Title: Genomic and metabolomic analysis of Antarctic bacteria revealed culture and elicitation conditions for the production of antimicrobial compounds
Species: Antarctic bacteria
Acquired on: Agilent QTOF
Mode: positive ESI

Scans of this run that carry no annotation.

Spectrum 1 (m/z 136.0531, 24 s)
Very strong [over 50%]: [55.9342 65.0125]
Strong [20 to 50%]: [53.0113 53.0375]
Medium [5 to 20%]: [51.0235 53.9369 55.0315]

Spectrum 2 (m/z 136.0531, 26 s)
Very strong [over 50%]: [55.9329]
Medium [5 to 20%]: [51.9375 65.0134 68.9454 81.9341]

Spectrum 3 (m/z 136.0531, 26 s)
Very strong [over 50%]: [55.9334 65.0130]
Strong [20 to 50%]: [66.0200]
Medium [5 to 20%]: [53.0105 53.9360 69.9362 77.0114 78.0116]

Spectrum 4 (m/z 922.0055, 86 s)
Very strong [over 50%]: [68.9862 312.9771]
Strong [20 to 50%]: [90.0309 119.1106 238.9760 319.9569 321.9467 341.9550 342.9448 377.8934 431.9505 477.0122 494.1447 633.0769 677.9968 692.8334 789.9708]
Medium [5 to 20%]: [204.9457 246.0579 250.9332 297.9381 387.0352 423.0868 433.9796 453.9691 565.9930 679.0172 684.4491]

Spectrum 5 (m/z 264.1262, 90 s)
Very strong [over 50%]: [68.0276 94.0298 108.0322 121.0400 133.0220]
Strong [20 to 50%]: [52.0118 55.0213 57.0375 67.0246 69.0367 69.0619 73.9976 92.0125 96.0450 106.0148 106.0294 110.9829 119.0219 123.0502 192.0202]
Medium [5 to 20%]: [54.0155 71.9460 77.0026 82.0266 85.9798 135.0370 136.0488 165.0502]

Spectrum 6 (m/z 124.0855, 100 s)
Very strong [over 50%]: [57.9460 73.0197 74.0286]
Strong [20 to 50%]: [50.0235]
Medium [5 to 20%]: [51.0336 62.9749]

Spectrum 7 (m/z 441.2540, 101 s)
Very strong [over 50%]: [77.0509 95.1012 96.0963 109.0610 116.0683 201.0441 202.1719 285.1464]
Strong [20 to 50%]: [55.0639 66.0468 67.0646 69.0469 81.0835 83.0647 91.0679 94.0753 98.1139 104.0680 105.0897 109.0945 147.0712 156.1040 156.1176 176.1171 201.1472 271.1660 337.2227 365.1959]

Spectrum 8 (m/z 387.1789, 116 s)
Very strong [over 50%]: [77.0297 79.0450 105.0581]
Strong [20 to 50%]: [103.0423]
Medium [5 to 20%]: [65.0290 91.0433 106.0615]

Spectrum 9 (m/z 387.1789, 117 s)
Very strong [over 50%]: [79.0455 105.0583]
Strong [20 to 50%]: [77.0303 103.0421]
Medium [5 to 20%]: [91.0428 106.0616]
Weak [up to 5%]: [53.0317 80.0495 104.0433]

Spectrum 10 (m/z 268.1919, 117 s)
Very strong [over 50%]: [66.0385 91.0428 118.0502 167.0565 168.0614]
Strong [20 to 50%]: [107.0504 117.0429 139.0408]
Medium [5 to 20%]: [50.0086 65.0296 77.0310 78.0296 80.0423 92.0428 93.0443 106.0537 109.0524 119.0557 127.0383 128.0483 129.0520 140.0330 141.0551 154.0525 156.0608 166.0478 169.0571 195.0726]

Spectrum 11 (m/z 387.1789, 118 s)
Very strong [over 50%]: [105.0584]
Strong [20 to 50%]: [77.0281 79.0439 103.0431]
Medium [5 to 20%]: [91.0426 106.0608]
Weak [up to 5%]: [65.0288]

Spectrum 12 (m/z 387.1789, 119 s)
Very strong [over 50%]: [77.0294 105.0581]
Strong [20 to 50%]: [79.0453 103.0428]
Medium [5 to 20%]: [51.0160 91.0440 106.0616]
Weak [up to 5%]: [78.0335]

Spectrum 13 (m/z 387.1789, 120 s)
Very strong [over 50%]: [105.0582]
Strong [20 to 50%]: [77.0300 79.0450 103.0429]
Medium [5 to 20%]: [91.0454 106.0599]

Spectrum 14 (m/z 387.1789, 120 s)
Very strong [over 50%]: [77.0300 105.0575]
Strong [20 to 50%]: [79.0447]
Medium [5 to 20%]: [69.0249 91.0435 103.0409 106.0609]

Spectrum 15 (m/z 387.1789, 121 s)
Very strong [over 50%]: [77.0301 79.0454 105.0589]
Medium [5 to 20%]: [91.0441 103.0431 106.0608]
Weak [up to 5%]: [93.0612]

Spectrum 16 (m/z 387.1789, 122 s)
Very strong [over 50%]: [105.0567]
Strong [20 to 50%]: [77.0289 79.0452]
Medium [5 to 20%]: [91.0429 103.0422 106.0596]
Weak [up to 5%]: [88.0107]

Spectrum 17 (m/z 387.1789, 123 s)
Very strong [over 50%]: [77.0294 105.0578]
Strong [20 to 50%]: [79.0462 103.0437]
Medium [5 to 20%]: [91.0426 106.0614]

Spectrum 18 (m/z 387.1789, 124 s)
Very strong [over 50%]: [105.0582]
Strong [20 to 50%]: [77.0296 79.0457 103.0425]
Medium [5 to 20%]: [80.0475 91.0431 106.0604]
Weak [up to 5%]: [51.0169]

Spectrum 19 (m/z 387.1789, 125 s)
Very strong [over 50%]: [105.0576]
Strong [20 to 50%]: [77.0294 79.0447]
Medium [5 to 20%]: [91.0426 103.0421 106.0611]
Weak [up to 5%]: [80.0470]

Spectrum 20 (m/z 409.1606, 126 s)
Very strong [over 50%]: [193.0696 311.1308]
Strong [20 to 50%]: [91.0455 140.0302 144.0637 165.0490 167.0539 180.0700 207.0740 218.0568 219.0814 242.0661]
Medium [5 to 20%]: [268.0956 284.0923]
Weak [up to 5%]: [119.0832]

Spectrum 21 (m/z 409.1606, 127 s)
Very strong [over 50%]: [91.0425 193.0644]
Strong [20 to 50%]: [119.0368 165.0458 169.0830 180.0573 182.0752 208.0734 214.0795 219.0674 232.0782 252.0500 266.0623]
Medium [5 to 20%]: [85.9214 157.0796 166.0531 168.0639 197.0662 279.0737 295.0883 296.1060 310.1018]
Weak [up to 5%]: [309.1079]

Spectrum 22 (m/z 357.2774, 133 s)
Very strong [over 50%]: [55.0320 67.0271 79.0228 91.0182]
Strong [20 to 50%]: [77.0077 81.0379 93.0323 95.0471 105.0275]
Medium [5 to 20%]: [53.0164 59.0245 83.0511 92.0197 107.0434 119.0371 121.0534 129.0154 131.0309 144.0353 159.0495]
Weak [up to 5%]: [78.0115 115.0054 127.0026 145.0447]

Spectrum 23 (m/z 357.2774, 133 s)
Very strong [over 50%]: [55.0318 67.0270 77.0067 79.0219 81.0372 91.0167 105.0269]
Strong [20 to 50%]: [93.0322 95.0459]
Medium [5 to 20%]: [59.0235 65.0122 69.0403 80.0232 92.0182 96.0474 106.0311 107.0412 115.0058 117.0220 119.0374 128.0078 131.0333 133.0481]
Weak [up to 5%]: [71.0220 129.0186 134.0479]

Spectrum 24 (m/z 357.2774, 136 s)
Very strong [over 50%]: [55.0307 67.0263 79.0210 81.0365 91.0164 93.0324]
Strong [20 to 50%]: [65.0100 69.0412 77.0053 105.0254]
Medium [5 to 20%]: [54.9932 82.0394 85.0299 92.0253 95.0450 107.0426 108.0430 109.0551 117.0220 119.0352 121.0482 128.0036 131.0320 133.0472 141.0071 142.0162 143.0233 199.8569]

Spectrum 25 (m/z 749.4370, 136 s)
Very strong [over 50%]: [356.9973]
Strong [20 to 50%]: [358.0020]
Medium [5 to 20%]: [80.0158 88.0373 149.0073 170.0009 175.9795 228.0105 244.0152 358.9886 359.0094 475.0235 476.0866]
Weak [up to 5%]: [86.0584 168.0241]

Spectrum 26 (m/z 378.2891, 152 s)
Very strong [over 50%]: [167.0705 184.0978]
Strong [20 to 50%]: [55.0530 93.0566 107.0604 168.0777]
Medium [5 to 20%]: [65.0373 92.0477 108.0672 117.0442 119.0606 156.0769 183.0921 185.0976 195.0940]
Weak [up to 5%]: [133.0782 142.0728]

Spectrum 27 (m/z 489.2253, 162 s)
Very strong [over 50%]: [105.0589]
Medium [5 to 20%]: [77.0308 79.0460 91.0443 103.0436 106.0617]
Weak [up to 5%]: [119.0369]

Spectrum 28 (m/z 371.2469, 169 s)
Very strong [over 50%]: [339.1849]
Strong [20 to 50%]: [340.1886]
Medium [5 to 20%]: [157.0890 158.0949 182.0951 184.1110 325.1678 341.1932]

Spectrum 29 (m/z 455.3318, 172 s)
Very strong [over 50%]: [57.0679]
Strong [20 to 50%]: [81.0669 83.0426 145.0893 167.0686 187.0784 202.0720]
Medium [5 to 20%]: [72.0809 83.0836 94.0711 95.0833 104.0621 105.0683 118.0621 156.0411 159.0836 168.0773 182.0921 184.1101 193.0697 244.1143 287.1438 376.3591]

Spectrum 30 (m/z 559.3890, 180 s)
Very strong [over 50%]: [198.1261 371.2438 514.3159]
Strong [20 to 50%]: [158.0965 171.1020 174.1280 199.1316 214.1586 341.1975 355.2138 356.2159 357.2299 515.3135 528.3283]
Medium [5 to 20%]: [132.0828 182.1017 184.1088 185.1207 315.1750 315.1907 327.1834 342.1997 372.2488 484.2667 498.2885 499.2885 513.2993 529.3272]

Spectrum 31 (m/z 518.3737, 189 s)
Very strong [over 50%]: [57.0696 249.0636]
Strong [20 to 50%]: [155.0231]
Medium [5 to 20%]: [91.0522 173.0343 250.0681]

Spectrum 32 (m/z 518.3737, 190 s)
Very strong [over 50%]: [57.0695]
Strong [20 to 50%]: [249.0635]
Medium [5 to 20%]: [91.0508 105.0672 147.1143 155.0229 173.0332 250.0721]
Weak [up to 5%]: [117.0664]

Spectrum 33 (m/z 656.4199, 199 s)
Very strong [over 50%]: [57.0694 293.0704 387.1102]
Medium [5 to 20%]: [58.0734 77.0366 147.1137 294.0685 311.0883 349.1371 388.1166 443.1730]
Weak [up to 5%]: [389.1143 445.1751]
